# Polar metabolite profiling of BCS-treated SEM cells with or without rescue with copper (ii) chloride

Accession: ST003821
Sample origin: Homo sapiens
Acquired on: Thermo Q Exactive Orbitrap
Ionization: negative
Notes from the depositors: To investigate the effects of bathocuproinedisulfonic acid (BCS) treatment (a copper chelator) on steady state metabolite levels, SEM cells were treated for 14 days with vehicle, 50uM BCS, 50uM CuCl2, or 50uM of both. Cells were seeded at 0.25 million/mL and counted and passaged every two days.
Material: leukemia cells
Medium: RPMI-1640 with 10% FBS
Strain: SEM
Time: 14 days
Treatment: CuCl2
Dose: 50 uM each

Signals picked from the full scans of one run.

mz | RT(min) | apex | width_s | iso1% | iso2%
426.938 | 6.09 | 1.8e6 | 60 | - | -
395.941 | 6.09 | 7.5e5 | 10 | - | -
828.896 | 6.09 | 4.2e5 | 9 | - | -
106.996 | 6.12 | 6.3e5 | 10 | - | -
814.922 | 6.12 | 6.2e5 | 23 | - | -
398.807 | 6.12 | 5.3e5 | 12 | - | -
198.986 | 6.12 | 2.7e5 | 16 | - | -
184.961 | 6.12 | 2.4e5 | 19 | - | -
353.018 | 6.14 | 2.4e5 | 6 | - | -
284.268 | 6.14 | 2.1e5 | 29 | - | -
98.994 | 6.14 | 1.9e5 | 16 | - | -
625.952 | 6.17 | 1.4e6 | 37 | - | -
394.762 | 6.17 | 1.2e6 | 15 | - | -
166.054 | 6.17 | 1.1e6 | 34 | - | -
87.997 | 6.17 | 8.5e5 | 9 | - | -
129.092 | 6.17 | 5.8e5 | 127 | - | -
427.941 | 6.17 | 3.8e5 | 12 | - | -
343.967 | 6.17 | 2.9e5 | 13 | - | -
241.036 | 6.17 | 2.9e5 | 8 | - | -
277.145 | 6.17 | 2.7e5 | 13 | - | -
145.051 | 6.17 | 2.2e5 | 7 | - | -
166.015 | 6.17 | 1.8e5 | 10 | - | -
416.947 | 6.19 | 1.4e6 | 41 | 13 | -
458.903 | 6.19 | 1.1e6 | 58 | - | -
460.901 | 6.19 | 1.0e6 | 10 | - | -
283.264 | 6.19 | 8.0e5 | 130 | - | -
391.177 | 6.19 | 5.0e5 | 13 | - | -
321.001 | 6.19 | 3.9e5 | 22 | - | -
777.966 | 6.19 | 3.4e5 | 9 | - | -
156.001 | 6.19 | 3.1e5 | 18 | - | -
606.054 | 6.19 | 2.8e5 | 12 | - | -
295.885 | 6.19 | 2.3e5 | 6 | - | -
428.934 | 6.21 | 2.7e5 | 11 | - | -
257.995 | 6.21 | 6.3e5 | 9 | - | -
165.020 | 6.21 | 3.9e5 | 15 | - | -
172.023 | 6.21 | 3.0e5 | 10 | - | -
277.944 | 6.21 | 2.8e5 | 11 | - | -
280.983 | 6.21 | 2.3e5 | 8 | - | -
94.996 | 6.21 | 1.5e5 | 9 | - | -
288.917 | 6.24 | 2.8e5 | 31 | - | -
169.000 | 6.24 | 2.6e5 | 9 | - | -
153.946 | 6.24 | 2.0e5 | 15 | - | -
365.975 | 6.24 | 1.9e5 | 11 | - | -
306.844 | 6.24 | 1.9e5 | 8 | - | -
182.989 | 6.26 | 3.1e5 | 59 | - | -
213.981 | 6.26 | 2.0e5 | 6 | - | -
359.062 | 6.26 | 1.8e5 | 16 | - | -
237.125 | 6.29 | 3.1e5 | 12 | - | -
185.155 | 6.29 | 2.8e5 | 28 | - | -
353.018 | 6.29 | 2.2e5 | 16 | - | -
372.957 | 6.29 | 1.2e5 | 8 | - | -
153.992 | 6.31 | 4.5e5 | 7 | - | -
122.025 | 6.31 | 3.4e5 | 32 | - | -
398.798 | 6.31 | 2.8e5 | 10 | - | -
137.024 | 6.31 | 1.7e5 | 18 | - | -
199.022 | 6.31 | 1.5e5 | 6 | - | -
249.010 | 6.31 | 1.1e5 | 10 | - | -
214.010 | 6.34 | 3.3e5 | 15 | - | -
90.028 | 6.34 | 3.2e5 | 18 | - | -
169.087 | 6.34 | 2.9e5 | 19 | - | -
213.041 | 6.34 | 2.7e5 | 25 | - | -
154.995 | 6.34 | 2.4e5 | 6 | - | -
111.994 | 6.34 | 2.1e5 | 6 | - | -
201.113 | 6.34 | 2.0e5 | 12 | - | -
305.052 | 6.34 | 1.9e5 | 6 | - | -
76.970 | 6.34 | 1.8e5 | 7 | - | -
227.202 | 6.36 | 6.5e5 | 10 | - | -
233.155 | 6.36 | 2.7e5 | 13 | - | -
269.249 | 6.36 | 1.5e5 | 18 | - | -
273.006 | 6.39 | 5.5e5 | 22 | - | -
398.807 | 6.39 | 2.6e5 | 15 | - | -
151.994 | 6.39 | 2.4e5 | 7 | - | -
185.112 | 6.39 | 2.3e5 | 46 | - | -
122.007 | 6.39 | 1.5e5 | 12 | - | -
121.029 | 6.41 | 1.5e6 | 35 | - | -
395.173 | 6.41 | 7.2e5 | 6 | - | -
213.982 | 6.41 | 2.1e5 | 9 | - | -
154.048 | 6.41 | 1.5e5 | 9 | - | -
146.025 | 6.41 | 1.4e5 | 6 | - | -
187.042 | 6.44 | 2.9e5 | 7 | - | -
216.030 | 6.44 | 2.5e5 | 16 | - | -
187.098 | 6.44 | 2.4e5 | 27 | - | -
230.986 | 6.44 | 2.4e5 | 6 | - | -
172.958 | 6.44 | 1.9e5 | 13 | - | -
344.980 | 6.44 | 1.4e5 | 3 | - | -
293.024 | 6.44 | 1.3e5 | 6 | - | -
275.133 | 6.44 | 1.2e5 | 13 | - | -
307.128 | 6.44 | 1.0e5 | 5 | - | -
135.971 | 6.46 | 2.8e5 | 56 | - | -
281.248 | 6.46 | 1.8e5 | 39 | - | -
367.992 | 6.46 | 1.3e5 | 16 | - | -
576.919 | 6.46 | 1.1e5 | 24 | - | -
154.058 | 6.48 | 1.3e6 | 22 | - | -
84.333 | 6.48 | 1.1e6 | 35 | - | -
348.996 | 6.48 | 1.0e6 | 52 | - | -
509.014 | 6.48 | 4.8e5 | 30 | 25 | -
762.971 | 6.48 | 4.2e5 | 24 | - | -
196.041 | 6.48 | 2.6e5 | 47 | - | -
231.982 | 6.48 | 2.1e5 | 4 | - | -
95.014 | 6.48 | 2.0e5 | 7 | - | -
